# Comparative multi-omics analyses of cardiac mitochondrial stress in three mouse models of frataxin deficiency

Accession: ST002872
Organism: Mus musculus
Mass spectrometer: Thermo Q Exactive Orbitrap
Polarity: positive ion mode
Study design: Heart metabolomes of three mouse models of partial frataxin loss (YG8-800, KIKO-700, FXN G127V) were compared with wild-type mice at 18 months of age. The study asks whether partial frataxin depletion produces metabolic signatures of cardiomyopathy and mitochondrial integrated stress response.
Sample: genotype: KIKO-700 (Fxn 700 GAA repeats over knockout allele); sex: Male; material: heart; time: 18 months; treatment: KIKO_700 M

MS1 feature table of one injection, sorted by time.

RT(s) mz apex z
170 296.136 2.4e4 -
171 189.074 1.3e5 -
171 123.941 3.0e4 -
172 238.111 1.4e5 -
172 302.233 8.6e4 -
172 227.175 2.9e4 -
172 211.112 2.4e4 -
174 291.142 1.1e5 -
174 286.186 3.6e4 -
175 218.103 3.1e5 1
175 200.092 9.8e4 -
175 269.160 6.2e4 -
175 170.081 2.7e4 -
175 310.115 2.6e4 -
175 312.217 2.5e4 -
176 244.191 3.2e5 -
176 360.275 2.7e5 1
176 196.155 2.6e5 -
176 226.180 2.1e5 -
176 130.086 1.9e5 -
176 358.259 1.4e5 1
176 192.087 1.3e5 -
176 300.202 1.2e5 -
176 266.173 9.0e4 -
176 290.165 8.8e4 -
176 302.244 7.3e4 -
176 298.201 5.9e4 -
176 89.060 5.8e4 -
176 111.092 4.1e4 -
176 169.134 3.9e4 -
176 283.175 3.5e4 -
176 310.200 3.4e4 -
176 332.072 3.3e4 -
176 160.097 3.3e4 -
176 198.185 3.3e4 -
176 264.232 3.2e4 -
176 376.223 3.2e4 -
176 356.243 2.8e4 -
176 190.180 2.8e4 -
176 252.159 2.7e4 -
176 167.093 2.5e4 -
178 286.201 2.6e5 1
178 161.092 1.1e5 -
178 342.239 9.1e4 -
178 91.058 8.1e4 -
178 534.313 3.8e4 -
179 332.243 2.9e5 1
179 330.228 2.5e5 1
179 131.082 2.5e5 -
179 248.164 7.8e4 -
179 353.232 7.1e4 -
179 230.175 2.6e4 -
180 155.118 7.3e4 -
180 206.140 4.4e4 -
180 490.286 3.8e4 -
180 225.134 2.8e4 -
182 234.149 6.8e4 -
182 190.108 4.6e4 -
182 122.547 3.8e4 -
183 158.190 2.8e4 -
184 162.113 6.2e4 -
189 98.060 2.3e4 -
190 120.102 2.4e4 -
191 232.133 2.6e4 -
193 124.052 4.8e4 -
194 218.970 3.0e4 -
195 196.994 5.7e4 -
195 123.048 5.3e4 -
196 260.200 2.5e4 -
198 114.063 3.7e4 -
198 188.074 3.5e4 -
198 146.060 3.3e4 -
199 338.052 2.0e5 -
199 328.223 4.5e4 -
199 416.374 2.6e4 -
200 211.119 6.1e4 -
200 360.034 3.6e4 -
200 200.008 2.6e4 -
202 198.011 7.0e4 -
203 123.059 2.9e5 -
203 123.092 4.8e4 -
203 165.085 3.0e4 -
204 114.070 4.3e4 -
206 124.053 3.0e5 1
206 134.071 3.6e4 -
206 192.066 2.4e4 -
207 119.061 1.7e5 -
207 79.041 5.4e4 -
207 288.039 2.9e4 -
207 272.258 2.6e4 -
207 287.099 2.5e4 -
208 220.064 4.5e4 -
208 272.186 3.7e4 -
208 182.191 3.4e4 -
208 206.191 2.9e4 -
208 760.221 2.5e4 -
208 215.125 2.5e4 -
210 123.051 2.8e5 -
210 393.298 8.2e4 1
210 316.212 3.9e4 -
210 279.032 3.5e4 -
210 315.050 3.1e4 -
210 515.008 2.8e4 -
210 402.322 2.4e4 -
210 165.102 2.4e4 -
211 164.082 3.3e5 -
211 124.052 2.8e5 -
211 154.050 1.6e5 -
211 146.019 1.6e5 -
211 74.071 6.6e4 -
211 123.047 4.0e4 -
211 94.065 3.0e4 -
211 551.632 2.6e4 -
211 178.050 2.3e4 -
212 123.061 1.3e5 -
212 125.062 8.0e4 -
212 263.055 3.0e4 -
212 123.040 2.9e4 -
212 122.060 2.8e4 -
212 241.962 2.7e4 -
213 158.081 2.5e5 1
213 123.064 4.9e4 -
213 339.055 3.2e4 -
215 123.051 2.7e5 -
215 125.060 8.7e4 -
215 172.040 8.6e4 -
215 136.039 3.9e4 -
217 177.066 1.5e5 -
217 123.070 3.1e4 -
217 156.102 2.9e4 -
219 114.062 4.0e4 -
220 175.048 1.4e5 -
220 150.058 1.3e5 1
220 202.180 6.6e4 -
220 192.175 5.8e4 -
220 112.076 2.9e4 -
221 222.097 4.8e4 -
223 167.093 1.1e5 -
223 155.154 2.7e4 -
223 133.076 2.5e4 -
224 96.044 1.8e5 -
224 154.086 5.1e4 -
224 114.063 3.4e4 -
229 104.992 2.8e5 -
229 268.999 2.5e5 -
229 186.996 2.1e5 -
229 146.118 1.8e5 -
229 154.098 9.2e4 -
229 351.002 5.7e4 -
229 152.022 5.5e4 -
229 284.972 5.4e4 -
229 402.234 4.0e4 -
229 208.118 3.9e4 -
229 202.969 3.7e4 -
229 141.102 3.7e4 -
229 102.034 2.7e4 -
231 221.137 4.5e4 -
233 150.091 9.8e4 -
233 148.097 8.8e4 -
235 222.116 3.6e4 -
235 319.055 2.7e4 -
236 126.128 5.7e4 -
237 193.109 6.3e4 -
237 305.216 3.6e4 -
241 123.079 7.9e4 -
241 178.159 4.9e4 -
241 165.926 4.7e4 -
243 122.547 5.1e4 -
247 304.212 1.6e5 -
247 258.170 8.3e4 -
247 271.166 3.5e4 -
248 250.903 3.0e4 -
248 120.966 2.8e4 -
252 222.185 6.6e4 -
252 114.071 4.6e4 -
252 86.024 2.8e4 -
252 266.212 2.5e4 -
255 106.046 2.4e4 -
258 188.092 4.8e4 -
258 188.144 3.4e4 -
259 107.967 1.6e5 -
259 358.207 4.8e4 -
259 206.103 3.2e4 -
262 148.994 1.2e5 -
262 303.200 4.8e4 -
263 158.081 3.0e5 1
263 114.069 8.7e4 -
263 114.072 3.1e4 -
263 248.176 2.5e4 -
263 255.121 2.5e4 -
267 174.149 9.2e4 -
267 177.095 4.8e4 -
267 266.007 2.5e4 -
270 144.982 1.7e5 -
270 254.118 1.2e5 -
270 208.118 5.2e4 -
270 246.183 2.4e4 -
271 164.144 1.1e5 -
271 146.981 7.4e4 -
272 161.092 4.3e4 -
272 268.152 3.9e4 -
274 168.066 7.1e4 -
275 302.196 2.9e5 -
275 252.109 2.1e5 1
275 208.170 3.3e4 -
275 183.074 3.3e4 -
275 102.034 2.4e4 -
276 121.051 6.6e4 -
279 142.086 1.7e5 1
279 200.140 7.0e4 -
282 214.943 2.6e4 -
284 212.059 8.3e4 -
284 153.090 3.1e4 -
284 184.003 2.9e4 -
284 238.987 2.4e4 -
286 206.118 1.9e5 -
286 131.163 1.6e5 -
286 118.123 2.4e4 -
287 117.114 2.7e4 -
288 204.995 2.7e4 -
290 114.063 3.7e4 -
292 158.190 2.8e4 -
294 266.139 1.3e5 1
294 225.030 1.1e5 -
294 102.034 3.5e4 -
294 346.223 3.5e4 -
295 257.100 3.0e5 1
295 186.128 1.0e5 1
295 280.176 6.4e4 -
295 174.185 3.0e4 -
295 231.144 2.8e4 -
296 217.107 1.9e5 1
296 290.196 6.8e4 -
296 214.180 5.8e4 -
296 232.078 4.4e4 -
296 194.154 4.1e4 -
298 252.144 1.8e5 1
298 235.118 1.7e5 1
298 128.954 1.0e5 -
299 174.128 2.9e5 1
299 126.022 2.7e5 -
299 298.155 1.2e5 1
299 199.144 7.5e4 -
299 155.154 2.5e4 -
300 225.127 1.9e5 -
300 415.193 8.3e4 -
300 314.181 7.6e4 -
300 238.180 7.4e4 -
300 246.056 5.7e4 -
300 209.100 4.5e4 -
300 253.158 4.2e4 -
300 319.137 4.2e4 -
300 209.052 4.1e4 -
300 248.164 3.6e4 -
300 164.067 3.1e4 -
302 252.064 2.4e5 1
302 293.091 7.9e4 -
302 266.153 5.8e4 -
302 337.042 4.7e4 -
302 187.108 4.1e4 -
302 262.982 4.1e4 -
302 268.038 3.7e4 -
302 347.095 2.9e4 -
303 437.175 5.8e4 -
303 315.060 5.7e4 -
303 206.028 4.9e4 -
303 288.041 2.8e4 -
303 331.117 2.6e4 -
304 222.005 1.4e5 -
304 85.028 4.9e4 -
304 245.113 4.2e4 -
304 228.102 2.5e4 -
304 203.126 2.4e4 -
304 179.054 2.4e4 -
305 242.109 5.0e4 -
305 188.107 2.6e4 -
305 179.995 2.5e4 -
305 319.055 2.3e4 -
307 139.018 7.6e4 -
307 247.004 3.4e4 -
307 182.009 2.6e4 -
308 122.547 9.4e4 -
308 172.094 5.7e4 -
308 220.137 5.6e4 -
308 294.101 4.7e4 -
308 239.106 3.1e4 -
308 226.048 3.0e4 -
308 353.069 2.4e4 -
308 124.052 2.4e4 -
309 475.197 3.2e5 1
310 233.152 2.6e5 -
310 207.081 6.9e4 -
310 71.049 3.9e4 -
310 373.322 3.8e4 -
310 208.118 3.6e4 -
310 218.154 3.5e4 -
310 685.204 3.1e4 -
312 232.139 1.4e5 -
312 85.028 1.0e5 -
312 232.135 8.6e4 -
312 80.948 7.5e4 -
312 399.986 5.7e4 -
312 124.024 4.4e4 -
312 408.053 3.9e4 -
313 424.031 9.5e4 -
313 207.078 6.7e4 -
313 369.046 5.2e4 -
313 144.138 4.8e4 -
313 259.190 4.6e4 -
313 82.945 4.3e4 -
313 224.088 4.2e4 -
314 175.119 5.1e4 -
314 149.060 5.0e4 -
314 218.186 4.8e4 -
315 427.006 1.1e5 -
315 127.050 6.0e4 -
317 173.081 1.8e5 -
317 83.062 1.4e5 -
317 300.192 5.9e4 -
317 420.332 4.8e4 -
318 132.077 1.5e5 -
318 172.120 1.3e5 -
318 147.076 1.3e5 -
318 268.154 1.2e5 -
318 699.165 5.9e4 -
318 211.997 3.0e4 -
318 149.023 2.4e4 -
319 119.035 2.0e5 -
319 435.072 3.0e4 -
320 248.170 2.2e5 -
320 178.072 1.3e5 -
320 269.174 8.8e4 -
320 144.102 8.7e4 -
320 133.049 7.0e4 -
320 714.443 6.9e4 -
320 367.076 6.7e4 -
320 275.104 6.5e4 -
320 138.069 3.3e4 -
320 587.152 3.3e4 -
321 573.148 2.1e5 1
321 73.028 1.1e5 -
321 330.203 9.3e4 -
321 391.121 7.0e4 -
321 71.012 6.7e4 -
321 71.011 3.0e4 -
323 186.074 3.2e5 -
323 160.062 2.9e5 -
323 557.168 2.4e5 -
323 309.131 2.1e5 -
323 164.092 1.7e5 -
323 136.056 1.7e5 -
323 617.191 1.5e5 1
323 331.112 1.2e5 -
324 609.125 2.6e5 1
324 429.080 6.1e4 -
324 190.050 6.1e4 -
324 136.053 4.9e4 -
324 164.056 3.1e4 -
324 216.067 2.5e4 -
325 410.073 2.2e5 -
325 636.144 2.0e5 1
325 229.155 1.9e5 -
325 250.052 9.7e4 -
325 84.057 8.9e4 -
325 228.233 8.3e4 -
325 157.134 8.0e4 -
325 194.085 7.4e4 -
325 172.112 6.1e4 -
325 140.069 5.9e4 -
325 579.153 3.0e4 -
325 181.033 2.4e4 -
326 366.072 2.5e5 -
326 136.054 9.9e4 -
326 558.172 9.5e4 1
326 312.192 5.9e4 -
326 172.116 4.8e4 -
327 139.050 1.7e5 -
327 536.166 5.6e4 -
327 270.148 5.0e4 -
327 236.072 4.8e4 -
327 134.118 2.6e4 -
328 372.077 2.1e5 1
328 454.024 8.5e4 -
328 413.103 7.0e4 -
328 180.102 6.5e4 -
328 268.199 6.4e4 -
328 354.285 5.6e4 -
328 405.037 5.6e4 -
328 279.155 5.4e4 -
328 135.055 4.5e4 -
328 429.003 4.3e4 -
330 136.067 1.9e5 -
330 451.050 9.1e4 -
330 80.948 7.8e4 -
330 408.102 6.8e4 -
330 158.165 6.3e4 -
330 323.122 5.3e4 -
330 684.203 5.3e4 -
330 246.171 4.6e4 -
330 155.118 4.6e4 -
